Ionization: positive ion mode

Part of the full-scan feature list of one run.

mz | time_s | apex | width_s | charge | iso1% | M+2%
112.519 | 702 | 1.5e1 | 13 | - | - | -
101.510 | 702 | 8.1e0 | 5 | - | - | -
110.524 | 702 | 5.5e0 | 7 | - | - | -
569.203 | 703 | 6.2e0 | 3 | - | - | -
113.021 | 703 | 1.8e1 | 4 | - | - | -
126.963 | 703 | 5.9e0 | 4 | - | - | -
279.220 | 704 | 2.9e1 | 9 | - | - | -
184.983 | 704 | 2.8e1 | 8 | - | - | -
128.955 | 704 | 2.0e1 | 4 | - | - | -
337.250 | 704 | 2.6e1 | 5 | - | - | -
117.966 | 704 | 1.2e1 | 5 | - | - | -
112.960 | 704 | 1.0e1 | 5 | - | - | -
139.019 | 705 | 7.1e0 | 5 | - | - | -
137.962 | 705 | 7.1e0 | 6 | - | - | -
101.969 | 705 | 5.1e0 | 3 | - | - | -
336.245 | 705 | 2.2e1 | 8 | - | - | -
112.521 | 705 | 1.4e1 | 4 | - | - | -
619.246 | 705 | 9.1e0 | 4 | - | - | -
530.209 | 706 | 8.1e0 | 4 | - | - | -
101.015 | 706 | 5.1e0 | 5 | - | - | -
125.979 | 706 | 8.1e0 | 4 | - | - | -
140.995 | 708 | 1.8e1 | 6 | - | - | -
117.960 | 708 | 1.1e1 | 5 | - | - | -
109.519 | 708 | 7.1e0 | 5 | - | - | -
176.972 | 708 | 6.1e0 | 5 | - | - | -
241.878 | 708 | 1.9e1 | 5 | - | - | -
128.952 | 708 | 1.6e1 | 4 | - | - | -
337.260 | 709 | 2.0e1 | 5 | - | - | -
111.984 | 709 | 1.1e1 | 5 | - | - | -
101.508 | 709 | 9.1e0 | 9 | - | - | -
223.984 | 710 | 9.1e0 | 4 | - | - | -
110.525 | 710 | 7.1e0 | 5 | - | - | -
141.965 | 710 | 4.8e1 | 7 | - | - | -
137.966 | 710 | 8.1e0 | 4 | - | - | -
102.032 | 710 | 5.7e0 | 4 | - | - | -
158.960 | 711 | 4.3e1 | 8 | - | - | -
111.523 | 711 | 3.1e1 | 38 | - | - | -
243.882 | 711 | 1.0e1 | 6 | - | - | -
313.886 | 711 | 6.1e0 | 4 | - | - | -
279.219 | 711 | 3.0e1 | 5 | - | - | -
